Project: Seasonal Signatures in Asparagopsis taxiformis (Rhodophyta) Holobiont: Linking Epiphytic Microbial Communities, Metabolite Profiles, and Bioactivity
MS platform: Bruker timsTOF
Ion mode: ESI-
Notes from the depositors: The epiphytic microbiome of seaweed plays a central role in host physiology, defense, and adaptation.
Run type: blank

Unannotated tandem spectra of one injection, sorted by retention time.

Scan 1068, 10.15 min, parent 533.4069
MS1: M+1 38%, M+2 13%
m_z: [475.386,474.387,473.386,126.904]
abundance: [9,49,100,8]

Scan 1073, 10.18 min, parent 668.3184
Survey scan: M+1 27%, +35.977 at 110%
m_z: [612.330,533.353,302.039,150.999,116.929,112.986]
abundance: [54,88,59,68,78,100]

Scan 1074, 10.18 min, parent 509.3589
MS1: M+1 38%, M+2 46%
m_z: [433.266]
abundance: [100]

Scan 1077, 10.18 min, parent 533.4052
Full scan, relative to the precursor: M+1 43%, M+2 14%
m_z: [475.386,474.388,473.386]
abundance: [9,50,100]

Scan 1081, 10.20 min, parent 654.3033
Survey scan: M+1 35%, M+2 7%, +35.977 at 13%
m_z: [312.290,112.986]
abundance: [8,100]

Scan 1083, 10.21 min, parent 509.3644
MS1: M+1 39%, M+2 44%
m_z: [363.189,126.906]
abundance: [92,100]

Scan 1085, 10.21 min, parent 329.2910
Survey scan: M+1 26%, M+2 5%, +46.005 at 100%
m_z: [329.288,313.258,311.278,284.266,283.266]
abundance: [100,5,9,2,9]

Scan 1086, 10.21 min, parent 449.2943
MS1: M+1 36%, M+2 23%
m_z: [434.271,434.256,433.264,405.278,393.704,364.187,363.186,121.030]
abundance: [13,16,100,11,11,32,73,11]

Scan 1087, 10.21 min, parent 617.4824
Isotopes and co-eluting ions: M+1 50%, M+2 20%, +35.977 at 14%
m_z: [617.486,602.456,601.455,533.375,532.366,531.373,365.184,364.193,363.187]
abundance: [32,35,65,14,24,100,14,33,66]

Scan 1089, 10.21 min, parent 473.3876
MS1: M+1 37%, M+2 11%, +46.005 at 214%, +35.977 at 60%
m_z: [473.386,471.363,459.353,219.087]
abundance: [100,7,7,7]

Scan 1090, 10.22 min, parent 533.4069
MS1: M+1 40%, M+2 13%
m_z: [475.391,474.388,473.386]
abundance: [9,48,100]

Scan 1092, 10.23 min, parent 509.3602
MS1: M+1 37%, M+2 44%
m_z: [509.261]
abundance: [100]

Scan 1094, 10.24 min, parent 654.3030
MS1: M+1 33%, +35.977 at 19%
m_z: [162.983,126.905,112.986]
abundance: [16,7,100]

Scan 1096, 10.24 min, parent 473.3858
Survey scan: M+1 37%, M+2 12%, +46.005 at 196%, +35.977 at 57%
m_z: [473.386,457.352,219.087]
abundance: [100,10,13]

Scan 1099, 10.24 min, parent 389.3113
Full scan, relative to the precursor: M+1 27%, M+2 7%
m_z: [329.287,174.843]
abundance: [100,33]

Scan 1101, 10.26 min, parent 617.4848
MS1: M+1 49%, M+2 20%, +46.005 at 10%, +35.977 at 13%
m_z: [617.479,602.460,601.451,532.373,531.375,467.218,364.186,363.188]
abundance: [35,35,100,67,90,13,22,67]

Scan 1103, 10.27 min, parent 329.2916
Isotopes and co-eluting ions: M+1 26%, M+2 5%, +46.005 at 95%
m_z: [329.289,314.264,313.257,312.281,311.280,295.245,284.266,283.263,110.037]
abundance: [100,3,14,3,9,2,2,4,2]

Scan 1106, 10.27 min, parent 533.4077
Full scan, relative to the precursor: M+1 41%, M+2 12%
m_z: [475.386,474.388,473.386,126.905]
abundance: [6,40,100,4]

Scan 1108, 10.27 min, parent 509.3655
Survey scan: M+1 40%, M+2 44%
m_z: [363.183]
abundance: [100]

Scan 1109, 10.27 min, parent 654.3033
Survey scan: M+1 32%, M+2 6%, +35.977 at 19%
m_z: [313.293,312.292,162.983,118.994,112.986]
abundance: [22,45,100,54,12]

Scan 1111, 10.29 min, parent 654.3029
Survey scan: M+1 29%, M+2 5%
m_z: [313.295,312.291,162.983,118.993,112.987]
abundance: [13,43,100,53,6]

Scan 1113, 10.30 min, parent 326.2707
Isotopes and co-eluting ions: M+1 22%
m_z: [281.246]
abundance: [100]

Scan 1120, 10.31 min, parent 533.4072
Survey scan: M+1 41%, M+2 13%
m_z: [475.388,474.389,473.386,126.905]
abundance: [5,35,100,6]

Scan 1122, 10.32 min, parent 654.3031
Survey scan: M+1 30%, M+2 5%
m_z: [313.292,312.291,163.986,162.983,118.993]
abundance: [10,39,7,100,63]

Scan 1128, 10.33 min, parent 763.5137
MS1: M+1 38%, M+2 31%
m_z: [763.507,703.542,329.287,239.013,162.103,161.100]
abundance: [49,25,100,25,37,91]

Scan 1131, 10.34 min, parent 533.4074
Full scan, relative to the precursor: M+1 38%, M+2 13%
m_z: [475.387,474.387,473.385,126.906]
abundance: [11,38,100,5]

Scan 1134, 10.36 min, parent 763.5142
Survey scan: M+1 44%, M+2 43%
m_z: [763.510,701.532,347.081,330.292,329.290,255.236,163.098,162.101,161.101]
abundance: [67,22,13,31,100,15,15,15,76]

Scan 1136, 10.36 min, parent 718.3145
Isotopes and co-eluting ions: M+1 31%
m_z: [312.292,126.904]
abundance: [100,17]

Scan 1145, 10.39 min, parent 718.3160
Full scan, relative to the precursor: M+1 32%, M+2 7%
m_z: [716.603,313.294,312.291,284.299]
abundance: [23,31,100,17]

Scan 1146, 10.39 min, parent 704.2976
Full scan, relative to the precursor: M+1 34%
m_z: [644.581,643.579,642.576,642.362]
abundance: [16,53,100,14]

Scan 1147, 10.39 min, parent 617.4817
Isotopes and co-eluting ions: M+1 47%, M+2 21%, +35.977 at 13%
m_z: [617.484,603.449,602.459,601.857,601.452,532.373,531.370,365.187,365.166,364.187,363.186]
abundance: [78,18,33,12,100,19,96,19,15,33,67]

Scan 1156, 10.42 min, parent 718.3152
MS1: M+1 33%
m_z: [716.602,670.603,313.295,312.289,305.978,256.238]
abundance: [16,15,24,100,17,17]

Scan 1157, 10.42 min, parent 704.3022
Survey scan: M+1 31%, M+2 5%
m_z: [644.573,643.578,642.572,642.537,641.576,126.908]
abundance: [18,36,100,16,34,12]

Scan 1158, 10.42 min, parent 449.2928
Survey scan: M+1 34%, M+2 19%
m_z: [434.263,433.265,365.188,364.182,363.185,353.347]
abundance: [29,57,8,33,100,6]

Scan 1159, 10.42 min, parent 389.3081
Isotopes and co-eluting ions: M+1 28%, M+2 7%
m_z: [329.291]
abundance: [100]

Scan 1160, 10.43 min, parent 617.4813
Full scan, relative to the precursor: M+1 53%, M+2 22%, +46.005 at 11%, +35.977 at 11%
m_z: [617.486,603.454,602.455,601.452,533.377,532.383,532.370,531.372,364.188,363.207,363.185]
abundance: [35,13,36,100,13,11,18,54,21,14,83]

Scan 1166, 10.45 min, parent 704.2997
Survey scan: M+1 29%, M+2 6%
m_z: [680.620,678.451,643.576,642.577,641.573,329.289,313.296,312.291,282.279,281.249,255.233,253.218,239.062,227.202,166.041,165.041,161.100,126.905]
abundance: [17,14,15,41,78,20,16,66,25,32,36,29,17,46,16,100,24,59]

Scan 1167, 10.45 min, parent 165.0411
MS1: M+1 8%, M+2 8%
m_z: [149.008]
abundance: [100]

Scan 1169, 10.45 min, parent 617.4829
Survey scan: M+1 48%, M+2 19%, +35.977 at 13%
m_z: [617.485,602.452,601.446,599.476,532.378,531.405,531.375,364.186,363.185,313.211]
abundance: [29,38,96,13,50,13,100,30,89,15]

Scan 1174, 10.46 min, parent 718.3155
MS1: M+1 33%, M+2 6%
m_z: [716.596,313.293,312.292]
abundance: [16,25,100]

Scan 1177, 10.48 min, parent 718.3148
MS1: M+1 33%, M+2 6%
m_z: [578.270,313.294,312.290]
abundance: [4,18,100]

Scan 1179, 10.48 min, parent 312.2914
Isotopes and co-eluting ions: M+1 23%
m_z: [312.288,274.883,264.270]
abundance: [85,66,100]

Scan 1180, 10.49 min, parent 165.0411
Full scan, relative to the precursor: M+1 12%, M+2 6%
m_z: [149.008]
abundance: [100]

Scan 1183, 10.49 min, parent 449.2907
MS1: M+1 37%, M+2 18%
m_z: [435.270,434.270,433.265,364.186,363.187,243.146]
abundance: [7,24,61,27,100,7]

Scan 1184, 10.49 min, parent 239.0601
m_z: [223.030,221.067]
abundance: [21,100]

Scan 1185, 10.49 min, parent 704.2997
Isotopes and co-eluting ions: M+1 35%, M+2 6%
m_z: [644.591,644.563,643.602,643.575,642.577,641.583,322.971,312.290]
abundance: [11,10,9,40,100,9,9,30]

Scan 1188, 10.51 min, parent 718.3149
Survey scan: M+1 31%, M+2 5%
m_z: [598.278,313.294,312.291]
abundance: [4,13,100]

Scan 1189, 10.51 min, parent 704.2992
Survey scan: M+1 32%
m_z: [644.581,643.575,642.577,312.292]
abundance: [29,78,100,46]

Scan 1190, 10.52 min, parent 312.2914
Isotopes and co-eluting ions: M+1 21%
m_z: [312.288]
abundance: [100]

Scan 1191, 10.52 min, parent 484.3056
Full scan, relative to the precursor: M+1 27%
m_z: [437.440]
abundance: [100]

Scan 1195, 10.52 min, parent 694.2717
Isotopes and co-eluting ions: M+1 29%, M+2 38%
m_z: [533.352,126.906]
abundance: [89,100]

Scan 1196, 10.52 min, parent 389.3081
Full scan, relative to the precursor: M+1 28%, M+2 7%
m_z: [329.291]
abundance: [100]

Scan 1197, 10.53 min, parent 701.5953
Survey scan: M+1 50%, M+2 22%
m_z: [643.571,643.486,642.574,641.576,312.292]
abundance: [8,6,64,100,31]

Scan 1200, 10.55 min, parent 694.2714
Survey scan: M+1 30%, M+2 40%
m_z: [126.905]
abundance: [100]

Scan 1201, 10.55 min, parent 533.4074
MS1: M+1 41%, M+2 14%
m_z: [475.385,474.389,473.386]
abundance: [9,36,100]

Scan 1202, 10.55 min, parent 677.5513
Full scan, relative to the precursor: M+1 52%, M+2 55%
m_z: [126.906]
abundance: [100]

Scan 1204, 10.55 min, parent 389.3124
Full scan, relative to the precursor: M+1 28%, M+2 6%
m_z: [329.287]
abundance: [100]

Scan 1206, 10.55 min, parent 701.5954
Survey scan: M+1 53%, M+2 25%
m_z: [663.608,643.575,643.173,642.577,641.576,313.293,312.292,227.203]
abundance: [4,14,4,63,100,4,14,5]

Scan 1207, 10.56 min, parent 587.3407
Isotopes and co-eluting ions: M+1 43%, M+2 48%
m_z: [535.334,533.353,255.235,112.984]
abundance: [20,100,67,36]

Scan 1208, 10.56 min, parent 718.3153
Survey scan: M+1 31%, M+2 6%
m_z: [313.294,312.292]
abundance: [20,100]

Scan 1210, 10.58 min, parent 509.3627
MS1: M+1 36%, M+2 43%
m_z: [364.187]
abundance: [100]

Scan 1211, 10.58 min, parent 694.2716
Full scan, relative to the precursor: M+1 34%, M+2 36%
m_z: [126.903]
abundance: [100]

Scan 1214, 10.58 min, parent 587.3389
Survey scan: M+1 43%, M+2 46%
m_z: [534.353,533.353,256.237,255.235,112.986]
abundance: [56,100,33,68,21]

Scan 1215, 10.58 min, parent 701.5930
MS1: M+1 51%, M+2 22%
m_z: [643.573,642.576,641.572,528.776,516.275,312.291]
abundance: [8,44,100,4,4,8]

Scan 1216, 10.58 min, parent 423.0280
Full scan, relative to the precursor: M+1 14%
m_z: [365.166,343.269]
abundance: [100,98]

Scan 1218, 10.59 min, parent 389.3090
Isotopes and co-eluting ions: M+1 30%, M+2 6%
m_z: [329.289]
abundance: [100]

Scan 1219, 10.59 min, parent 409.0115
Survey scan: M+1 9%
m_z: [407.267,390.257,389.255]
abundance: [35,48,100]

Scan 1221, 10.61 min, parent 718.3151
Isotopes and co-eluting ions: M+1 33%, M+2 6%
m_z: [313.294,312.291]
abundance: [23,100]

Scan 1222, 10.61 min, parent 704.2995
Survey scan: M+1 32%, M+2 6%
m_z: [644.582,644.569,643.578,642.574,641.571,523.803,314.294,313.295,312.290,300.254,256.262]
abundance: [21,29,75,100,25,11,12,45,100,14,16]

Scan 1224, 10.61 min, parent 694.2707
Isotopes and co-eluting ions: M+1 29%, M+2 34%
m_z: [126.905]
abundance: [100]

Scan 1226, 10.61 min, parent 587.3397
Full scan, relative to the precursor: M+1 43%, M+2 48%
m_z: [534.351,533.354,255.232,112.986]
abundance: [70,100,43,21]

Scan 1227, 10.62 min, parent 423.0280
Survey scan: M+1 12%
m_z: [368.165]
abundance: [100]

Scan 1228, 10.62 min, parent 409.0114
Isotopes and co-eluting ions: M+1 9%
m_z: [390.263,389.256]
abundance: [40,100]

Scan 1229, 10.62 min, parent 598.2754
m_z: [535.353,534.354,533.353,126.906]
abundance: [27,57,100,10]
